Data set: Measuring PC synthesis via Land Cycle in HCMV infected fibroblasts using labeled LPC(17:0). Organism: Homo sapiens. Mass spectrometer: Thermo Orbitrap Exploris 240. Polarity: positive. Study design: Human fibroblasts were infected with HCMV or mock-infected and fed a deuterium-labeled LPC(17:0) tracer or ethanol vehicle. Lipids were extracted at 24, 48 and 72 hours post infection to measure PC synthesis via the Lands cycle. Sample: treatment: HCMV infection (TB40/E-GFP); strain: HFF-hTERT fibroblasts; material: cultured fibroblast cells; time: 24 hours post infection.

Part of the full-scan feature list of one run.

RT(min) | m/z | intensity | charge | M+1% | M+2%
5.92 | 814.603 | 1.2e5 | 1 | 61 | -
5.92 | 443.290 | 1.0e5 | - | - | -
5.92 | 423.323 | 9.5e4 | - | - | -
5.92 | 504.462 | 9.2e4 | - | - | -
5.92 | 383.331 | 8.8e4 | - | - | -
5.92 | 560.488 | 7.7e4 | - | - | -
5.92 | 746.532 | 6.8e4 | - | - | -
5.92 | 819.558 | 6.6e4 | - | - | -
5.92 | 502.462 | 6.0e4 | - | - | -
5.92 | 522.428 | 5.6e4 | - | - | -
5.94 | 776.231 | 5.4e5 | 1 | 54 | 40
5.94 | 345.336 | 5.0e5 | 1 | 25 | -
5.94 | 571.397 | 3.6e5 | 1 | 46 | -
5.94 | 369.352 | 1.5e5 | - | - | -
5.95 | 795.666 | 4.1e5 | 1 | 41 | -
5.95 | 566.441 | 1.9e5 | - | - | -
5.95 | 642.210 | 1.2e5 | 1 | 60 | -
5.95 | 760.607 | 8.1e4 | - | - | -
5.96 | 1197.683 | 4.4e5 | 1 | 65 | 23
5.96 | 599.346 | 2.2e5 | 2 | 71 | -
5.96 | 1201.698 | 1.4e5 | 1 | 73 | -
5.96 | 1191.668 | 1.4e5 | 1 | 63 | -
5.96 | 610.337 | 1.3e5 | - | - | -
5.96 | 1219.709 | 1.1e5 | - | - | -
5.96 | 862.624 | 9.0e4 | - | - | -
5.96 | 1223.681 | 7.9e4 | - | - | -
5.96 | 350.342 | 6.2e4 | - | - | -
5.96 | 778.639 | 6.2e4 | - | - | -
5.96 | 1135.708 | 5.9e4 | - | - | -
5.99 | 758.568 | 6.2e4 | - | - | -
6.00 | 889.498 | 5.7e5 | 1 | 61 | 21
6.00 | 489.313 | 3.0e5 | - | - | -
6.00 | 911.479 | 2.6e5 | 1 | 53 | -
6.00 | 385.274 | 2.2e5 | 1 | 21 | -
6.00 | 867.516 | 2.0e5 | 1 | 59 | -
6.00 | 967.632 | 1.5e5 | 1 | 73 | 25
6.00 | 962.676 | 1.5e5 | 1 | 46 | -
6.00 | 1018.627 | 1.2e5 | - | - | -
6.00 | 647.512 | 7.2e4 | - | - | -
6.00 | 382.171 | 5.3e4 | - | - | -
6.02 | 547.520 | 4.5e5 | 1 | 39 | -
6.02 | 409.329 | 4.1e5 | 1 | 26 | -
6.02 | 369.336 | 2.8e5 | - | - | -
6.02 | 387.347 | 2.3e5 | - | - | -
6.02 | 996.645 | 1.6e5 | 1 | 47 | -
6.02 | 527.188 | 8.7e4 | - | - | -
6.02 | 841.497 | 8.1e4 | - | - | -
6.02 | 465.355 | 7.0e4 | - | - | -
6.03 | 376.297 | 1.7e5 | - | - | -
6.03 | 750.600 | 1.5e5 | 1 | 66 | -
6.03 | 329.243 | 1.5e5 | - | - | -
6.03 | 519.488 | 1.3e5 | 1 | 30 | -
6.03 | 383.283 | 1.3e5 | - | - | -
6.03 | 459.201 | 1.3e5 | - | - | -
6.03 | 323.226 | 1.2e5 | - | - | -
6.03 | 469.220 | 6.6e4 | - | - | -
6.03 | 254.248 | 6.2e4 | - | - | -
6.03 | 341.236 | 5.4e4 | - | - | -
6.04 | 303.305 | 3.1e5 | 1 | 30 | -
6.04 | 878.779 | 2.4e5 | 1 | 74 | -
6.04 | 593.598 | 2.2e5 | - | - | -
6.04 | 616.463 | 2.1e5 | 1 | 43 | -
6.04 | 1156.738 | 2.1e5 | 1 | 35 | -
6.04 | 836.542 | 1.7e5 | 1 | 60 | -
6.04 | 697.658 | 1.4e5 | 1 | 47 | -
6.04 | 621.629 | 1.4e5 | 1 | 38 | -
6.04 | 425.447 | 1.3e5 | - | - | -
6.04 | 282.279 | 1.1e5 | - | - | -
6.04 | 391.213 | 1.1e5 | - | - | -
6.04 | 397.415 | 9.8e4 | - | - | -
6.04 | 750.564 | 9.7e4 | - | - | -
6.04 | 606.449 | 9.3e4 | - | - | -
6.04 | 268.263 | 7.1e4 | - | - | -
6.04 | 760.548 | 6.6e4 | - | - | -
6.04 | 849.505 | 6.2e4 | - | - | -
6.04 | 762.527 | 5.9e4 | - | - | -
6.06 | 640.551 | 1.9e5 | 1 | 51 | -
6.06 | 471.214 | 1.2e5 | - | - | -
6.06 | 367.336 | 1.0e5 | - | - | -
6.06 | 296.295 | 9.3e4 | - | - | -
6.06 | 749.551 | 8.9e4 | - | - | -
6.06 | 900.761 | 8.5e4 | - | - | -
6.06 | 531.462 | 7.3e4 | - | - | -
6.06 | 523.300 | 6.4e4 | - | - | -
6.06 | 433.250 | 5.9e4 | - | - | -
6.06 | 865.498 | 5.8e4 | 1 | 86 | -
6.07 | 579.402 | 5.3e5 | 1 | 28 | -
6.07 | 886.558 | 2.5e5 | 1 | 67 | -
6.07 | 385.346 | 2.0e5 | 1 | 29 | -
6.07 | 425.339 | 1.9e5 | 1 | 36 | -
6.07 | 891.514 | 1.8e5 | 1 | 42 | -
6.07 | 541.446 | 1.7e5 | - | - | -
6.07 | 631.415 | 1.3e5 | 1 | 52 | -
6.07 | 953.704 | 1.1e5 | 1 | 71 | -
6.07 | 860.542 | 1.0e5 | 1 | 54 | -
6.07 | 1103.867 | 6.1e4 | - | - | -
6.07 | 700.251 | 6.0e4 | - | - | -
6.07 | 368.339 | 5.9e4 | - | - | -
6.09 | 600.519 | 6.3e5 | 1 | 36 | 8
6.09 | 585.483 | 1.5e5 | 1 | 46 | -
